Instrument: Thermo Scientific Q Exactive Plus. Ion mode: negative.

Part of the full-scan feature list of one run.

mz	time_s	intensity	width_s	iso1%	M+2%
321.0834	51	3.1e5	3	-	-
216.0877	51	3.0e5	7	-	-
301.1043	51	3.0e5	5	-	-
201.0407	51	3.0e5	8	-	-
306.0830	51	3.0e5	2	-	-
302.1356	51	2.8e5	5	-	-
235.0823	51	2.8e5	3	-	-
231.9413	51	2.8e5	3	-	-
375.1406	51	2.8e5	3	-	-
289.1404	51	2.7e5	9	-	-
210.0883	51	2.6e5	2	-	-
317.0989	51	2.6e5	3	-	-
276.1087	51	2.6e5	3	-	-
410.1301	51	2.5e5	3	-	-
257.0779	51	2.4e5	5	-	-
274.0568	51	2.4e5	4	-	-
492.1836	51	2.1e5	5	-	-
270.0599	51	1.9e5	5	-	-
387.1407	52	5.4e5	8	-	-
923.3779	52	5.3e5	2	-	-
213.1245	52	4.2e5	6	-	-
274.0934	52	2.7e5	6	-	-
229.1192	52	1.9e5	8	-	-
185.0455	53	4.5e5	5	-	-
310.1144	53	6.8e5	4	-	-
269.0879	53	4.4e5	5	-	-
478.2039	53	3.3e5	5	-	-
392.1198	53	1.9e5	5	-	-
166.0146	53	1.7e5	5	-	-
354.1405	53	1.5e5	3	-	-
358.0757	53	1.3e5	7	-	-
140.0354	53	1.1e5	10	-	-
441.1510	53	9.8e4	8	-	-
144.0301	54	6.3e5	8	-	-
187.0248	54	4.4e5	6	-	-
230.0306	54	3.8e5	4	-	-
224.0564	54	3.5e5	7	-	-
277.1193	54	3.4e5	7	-	-
159.0299	54	3.4e5	8	-	-
441.1872	54	1.9e5	7	-	-
153.0304	54	1.8e5	4	-	-
147.0663	54	1.6e5	8	-	-
374.0490	54	1.4e5	5	-	-
115.0400	54	1.3e5	8	-	-
316.1514	54	1.1e5	7	-	-
150.0395	54	9.4e4	6	-	-
287.0885	55	5.8e5	11	-	-
189.0406	55	3.4e5	9	-	-
262.1297	55	3.0e5	5	-	-
186.0773	55	2.8e5	6	-	-
117.0134	55	2.5e5	6	-	-
269.0528	55	2.3e5	6	-	-
248.0235	55	2.1e5	5	-	-
302.0278	55	1.9e5	5	-	-
109.0406	55	1.7e5	3	-	-
230.0127	55	1.5e5	6	-	-
156.0302	55	1.4e5	5	-	-
253.1307	55	1.2e5	7	-	-
167.0461	55	1.1e5	6	-	-
288.0727	56	6.4e5	4	-	-
179.0020	56	3.7e5	5	-	-
144.0665	56	3.0e5	13	-	-
320.0988	56	2.9e5	6	-	-
262.0390	56	2.9e5	9	-	-
214.9963	56	2.8e5	7	-	-
342.0809	56	2.4e5	5	-	-
254.0670	56	2.3e5	11	-	-
358.0546	56	2.3e5	6	-	-
173.0455	56	2.2e5	10	-	-
500.1624	56	2.1e5	7	-	-
199.0612	56	1.7e5	6	-	-
286.0545	56	1.5e5	6	-	-
229.0718	56	1.5e5	6	-	-
226.0355	56	1.5e5	5	-	-
357.1301	56	1.2e5	8	-	-
212.0565	56	1.2e5	7	-	-
236.9781	56	1.2e5	6	-	-
174.1136	56	1.2e5	5	-	-
216.0335	56	1.1e5	4	-	-
258.0983	56	1.1e5	5	-	-
260.0232	56	1.0e5	5	-	-
224.0679	56	9.0e4	5	-	-
184.0615	56	6.4e5	7	-	-
273.0228	56	4.1e5	7	-	-
288.9968	56	4.0e5	7	-	-
122.0247	56	4.0e5	9	-	-
241.0830	56	3.6e5	9	-	-
185.0066	56	3.0e5	6	-	-
202.1084	56	2.8e5	7	-	-
138.0197	56	2.8e5	8	-	-
103.0400	56	1.9e5	10	-	-
289.0176	56	1.7e5	6	-	-
361.0889	56	1.4e5	6	-	-
459.1354	56	1.4e5	7	-	-
441.1249	56	1.2e5	6	-	-
225.0879	56	1.1e5	7	-	-
256.0827	56	1.0e5	8	-	-
363.1773	56	9.8e4	8	-	-
200.9808	56	9.5e4	7	-	-
291.1016	56	8.9e4	4	-	-
258.0618	56	8.3e4	6	-	-
359.1095	57	1.7e5	7	-	-
302.0516	57	1.2e5	5	-	-
117.0152	58	6.2e5	6	-	-
311.0885	58	2.1e5	8	-	-
389.1928	58	1.8e5	8	-	-
207.0874	58	1.7e5	5	-	-
227.1402	58	1.6e5	9	-	-
165.0749	58	1.4e5	8	-	-
283.0393	59	1.2e5	5	-	-
117.0273	59	1.2e5	5	-	-
265.0828	59	1.1e5	9	-	-
303.1087	59	1.0e5	8	-	-
511.0899	60	1.0e5	7	-	-
116.9285	61	3.6e5	176	-	-
151.0611	61	1.0e5	9	-	-
216.9442	62	1.1e5	7	-	-
201.9969	62	1.1e5	11	-	-
158.9786	64	1.3e5	5	-	-
145.0983	64	1.2e5	6	-	-
207.9312	69	3.1e5	12	-	-
198.9364	69	3.7e5	15	-	-
105.0193	70	1.1e5	11	-	-
217.9918	71	1.1e5	21	-	-
146.9386	72	1.4e5	14	-	-
235.9261	73	3.1e5	12	5	-
190.9286	73	2.1e5	15	-	-
289.0178	74	3.3e5	3	8	-
231.9316	74	1.9e5	15	-	-
304.9917	74	1.8e5	4	8	10
320.9554	74	8.6e4	3	-	-
135.0185	74	2.2e5	7	-	-
232.9392	74	1.8e5	5	-	-
133.0092	74	1.7e5	6	-	-
319.9472	74	1.6e5	3	-	-
331.9478	74	1.0e5	4	14	-
133.0100	75	1.7e5	2	-	-
367.0811	76	5.8e5	3	18	-
323.0378	76	5.8e5	2	-	-
184.0728	76	5.2e5	2	-	-
201.0882	76	5.0e5	2	-	-
221.0666	76	4.6e5	3	-	-
125.0356	76	3.8e5	4	-	-
305.1354	76	3.1e5	3	-	-
217.0830	76	2.8e5	3	-	-
242.1148	76	2.5e5	3	-	-
187.1088	76	2.4e5	3	-	-
171.0775	76	2.4e5	3	-	-
93.0457	76	2.2e5	4	-	-
311.0984	76	2.0e5	3	-	-
300.1201	76	1.9e5	3	-	-
103.0036	76	1.8e5	3	-	-
139.0512	76	1.7e5	3	-	-
355.0886	76	1.7e5	4	-	-
234.0883	76	1.7e5	3	-	-
301.0424	76	1.6e5	4	-	-
244.0938	76	1.5e5	3	-	-
262.0569	76	1.5e5	3	-	-
171.0410	76	1.5e5	5	-	-
342.1195	76	1.4e5	3	-	-
217.1194	76	1.3e5	7	-	-
250.0932	76	1.1e5	2	-	-
234.0983	76	1.0e5	3	-	-
283.1035	76	9.8e4	3	-	-
297.0834	76	9.7e4	3	-	-
253.0930	76	8.5e4	4	-	-
353.1092	76	8.3e4	5	-	-
197.0681	77	9.0e5	3	-	-
358.0891	77	8.6e5	3	-	-
463.1566	77	8.6e5	3	-	-
285.0839	77	8.5e5	2	-	-
350.1093	77	7.6e5	3	-	-
206.0492	77	7.4e5	3	-	-
247.0458	77	7.3e5	3	-	-
119.0348	77	7.3e5	3	-	-
289.0677	77	7.3e5	3	30	-
108.0202	77	6.9e5	3	-	-
185.0932	77	6.4e5	3	-	-
201.1245	77	6.2e5	4	-	-
174.0771	77	6.1e5	3	-	-
189.0405	77	6.0e5	3	-	-
116.0716	77	6.0e5	5	-	-
173.0567	77	5.9e5	3	-	-
185.0567	77	5.5e5	3	-	-
333.0939	77	5.5e5	3	-	-
419.1304	77	5.4e5	3	-	-
185.0457	77	5.4e5	3	-	-
495.1838	77	5.1e5	3	-	-
262.0930	77	5.0e5	3	-	-
364.1248	77	4.9e5	3	-	-
272.0775	77	4.8e5	3	-	-
375.1405	77	4.8e5	3	-	-
349.1615	77	4.8e5	6	-	-
261.0616	77	4.7e5	7	-	-
114.0559	77	4.7e5	3	-	-
351.0854	77	4.7e5	3	-	-
185.0680	77	4.7e5	3	-	-
249.0614	77	4.6e5	3	-	-
217.0715	77	4.6e5	3	-	-
323.0984	77	4.6e5	3	-	-
304.0675	77	4.5e5	3	-	-
215.0561	77	4.5e5	4	-	-
142.0508	77	4.5e5	3	-	-
160.0615	77	4.4e5	3	-	-
246.0619	77	4.4e5	3	-	-
203.0698	77	4.3e5	3	-	-
313.0790	77	4.3e5	3	-	-
319.1143	77	4.3e5	3	-	-
191.0560	77	4.3e5	3	-	-
219.0509	77	4.2e5	3	-	-
251.0772	77	4.2e5	3	-	-
159.0298	77	4.2e5	3	-	-
305.0878	77	4.0e5	3	-	-
581.1826	77	3.9e5	3	-	-
318.1304	77	3.8e5	3	-	-
181.0368	77	3.7e5	3	-	-
204.0873	77	3.6e5	3	-	-
281.0879	77	3.6e5	3	-	-
407.1678	77	3.6e5	3	-	-
291.0726	77	3.6e5	3	-	-
156.0130	77	3.5e5	3	-	-
228.0990	77	3.5e5	3	-	-
201.0405	77	3.5e5	3	-	-
446.1053	77	3.3e5	3	-	-
252.0740	77	3.3e5	3	-	-
234.0617	77	3.2e5	3	-	-
94.0297	77	3.2e5	3	-	-
257.1143	77	3.2e5	3	-	-
225.0628	77	3.2e5	3	-	-
301.1040	77	3.1e5	3	-	-
275.1247	77	3.1e5	3	-	-
369.1037	77	3.1e5	3	-	-
446.1771	77	3.1e5	3	-	-
265.0929	77	3.1e5	3	-	-
92.0253	77	3.0e5	3	-	-
192.0337	77	3.0e5	3	-	-
188.0927	77	3.0e5	3	-	-
265.0566	77	3.0e5	3	-	-
361.1247	77	3.0e5	3	-	-
418.1466	77	2.9e5	3	-	-
336.1297	77	2.9e5	2	-	-
325.0776	77	2.9e5	4	-	-
277.0563	77	2.8e5	3	-	-
209.0123	77	2.8e5	3	-	-
274.0932	77	2.8e5	3	-	-
232.0825	77	2.8e5	3	-	-
321.1666	77	2.7e5	3	-	-
292.0674	77	2.7e5	3	-	-
233.0666	77	2.7e5	3	-	-
306.0830	77	2.7e5	3	-	-
166.0146	77	2.7e5	2	-	-
164.0578	77	2.7e5	3	-	-
314.0992	77	2.6e5	3	-	-
187.0724	77	2.6e5	3	-	-
377.1200	77	2.6e5	3	-	-
412.1108	77	2.6e5	2	-	-
313.1406	77	2.5e5	6	-	-
84.0453	77	2.5e5	3	-	-
347.1093	77	2.5e5	3	-	-
526.1770	77	2.5e5	3	-	-
328.0895	77	2.5e5	3	-	-
275.0773	77	2.5e5	3	-	-
307.0673	77	2.5e5	3	-	-
289.1404	77	2.5e5	4	-	-
428.1055	77	2.4e5	2	-	-
204.0512	77	2.4e5	3	-	-
217.0352	77	2.4e5	3	-	-
171.0299	77	2.4e5	3	-	-
224.0562	77	2.4e5	3	-	-
262.0387	77	2.4e5	3	-	-
519.1570	77	2.4e5	3	-	-
168.0183	77	2.3e5	3	-	-
309.0825	77	2.3e5	3	-	-
288.1202	77	2.3e5	3	-	-
336.0935	77	2.3e5	3	-	-
203.0565	77	2.3e5	3	-	-
395.1310	77	2.3e5	3	-	-
136.0281	77	2.3e5	3	-	-
235.0820	77	2.3e5	3	-	-
248.1138	77	2.2e5	3	-	-
232.0461	77	2.2e5	3	-	-
375.1043	77	2.2e5	3	-	-
248.0235	77	2.2e5	3	-	-
190.0180	77	2.2e5	3	-	-
289.1041	77	2.2e5	3	-	-
201.0515	77	2.1e5	3	-	-
193.0175	77	2.1e5	3	-	-
231.0986	77	2.1e5	3	-	-
280.1036	77	2.1e5	3	-	-
293.0877	77	2.0e5	3	-	-
231.0511	77	2.0e5	3	-	-
176.0564	77	2.0e5	3	-	-
275.0885	77	2.0e5	3	-	-
143.0462	77	2.0e5	4	-	-
287.0884	77	2.0e5	3	-	-
163.0247	77	2.0e5	3	-	-
267.0730	77	2.0e5	3	-	-
277.0499	77	1.9e5	3	-	-
363.1409	77	1.9e5	3	-	-
551.1727	77	1.9e5	2	-	-
289.0929	77	1.9e5	3	-	-
244.0461	77	1.9e5	2	-	-
279.0720	77	1.9e5	3	-	-
276.0723	77	1.8e5	3	-	-
320.0986	77	1.8e5	3	-	-
154.0145	77	1.8e5	3	-	-
245.0776	77	1.8e5	3	-	-
277.0929	77	1.7e5	3	-	-
287.0773	77	1.7e5	3	-	-
303.0722	77	1.7e5	2	-	-
300.0487	77	1.7e5	3	-	-
389.1197	77	1.7e5	2	-	-
142.0620	77	1.6e5	3	-	-
442.1562	77	1.6e5	3	-	-
190.0722	77	1.6e5	3	-	-
278.0338	77	1.6e5	3	-	-
156.0665	77	1.6e5	3	-	-
305.0514	77	1.6e5	3	-	-
116.0352	77	1.6e5	4	-	-
407.1302	77	1.6e5	4	-	-
85.0294	77	1.6e5	3	-	-
232.1189	77	1.6e5	3	-	-
393.1515	77	1.5e5	3	-	-
259.0459	77	1.5e5	5	-	-
278.1243	77	1.5e5	3	-	-
184.0616	77	1.5e5	6	-	-
280.0859	77	1.5e5	3	-	-
237.0617	77	1.5e5	2	-	-
323.0618	77	1.5e5	4	-	-
295.1032	77	1.4e5	3	-	-
330.9418	77	1.4e5	3	-	-
193.0716	77	1.4e5	3	-	-
227.0230	77	1.4e5	2	-	-
248.0775	77	1.4e5	7	-	-
295.0669	77	1.4e5	3	-	-
322.1142	77	1.4e5	3	-	-
205.0718	77	1.4e5	3	-	-
235.0460	77	1.4e5	2	-	-
331.1147	77	1.3e5	3	-	-
301.9972	77	1.3e5	3	-	-
339.0933	77	1.3e5	3	-	-
256.0940	77	1.3e5	3	-	-
317.0987	77	1.3e5	3	-	-
276.1089	77	1.3e5	3	-	-
380.1195	77	1.3e5	3	-	-
321.0830	77	1.3e5	3	-	-
246.0983	77	1.3e5	3	-	-
112.0169	77	1.3e5	3	-	-
264.0547	77	1.3e5	3	-	-
278.0880	77	1.3e5	3	-	-
214.0834	77	1.2e5	4	-	-
250.0389	77	1.2e5	2	-	-
175.0723	77	1.2e5	3	-	-
175.0612	77	1.2e5	9	-	-
406.1828	77	1.0e5	4	-	-
112.0403	77	1.0e5	4	-	-
325.1143	77	1.0e5	3	-	-
160.0437	77	9.8e4	4	-	-
362.1093	77	9.6e4	4	-	-
356.1463	77	9.4e4	3	-	-
286.0935	77	9.4e4	3	-	-
312.0943	77	9.2e4	3	-	-
220.0825	77	9.2e4	4	-	-
143.0349	77	9.1e4	4	-	-
234.0441	77	8.8e4	4	-	-
182.0459	77	3.5e5	3	-	-
303.1196	77	2.9e5	4	-	-
288.0362	77	2.5e5	3	-	-
265.0676	77	2.4e5	6	-	-
198.0407	77	2.2e5	3	-	-
259.0935	77	1.9e5	4	-	-
347.1459	77	1.5e5	3	-	-
330.1305	77	1.3e5	4	-	-
513.1460	77	1.1e5	6	-	-
212.0565	77	9.5e4	8	-	-
230.0669	78	3.9e5	7	-	-
180.0304	78	2.2e5	3	-	-
273.1092	79	2.1e5	7	-	-
144.0666	79	1.9e5	4	-	-
166.0332	79	1.8e5	4	-	-
170.0459	79	1.8e5	7	-	-
391.1358	79	1.8e5	6	-	-
447.2096	79	1.1e5	3	-	-
274.0571	80	1.5e5	8	-	-
173.0818	80	1.3e5	4	-	-
190.9286	80	9.8e4	7	-	-
242.0671	81	5.5e5	5	9	-
199.0249	81	9.5e4	5	-	-
144.0302	81	5.7e5	7	8	-
100.0404	81	3.8e5	8	-	-
230.0306	81	3.6e5	5	-	-
243.0511	81	3.1e5	4	-	-
226.0721	81	3.0e5	4	-	-
408.2138	81	2.4e5	4	-	-
327.1308	81	1.8e5	5	-	-
214.0219	81	1.8e5	8	-	-
159.0663	81	1.8e5	7	-	-
399.0959	81	1.8e5	4	21	-
179.0021	81	1.7e5	5	-	-
179.0212	81	1.7e5	4	-	-
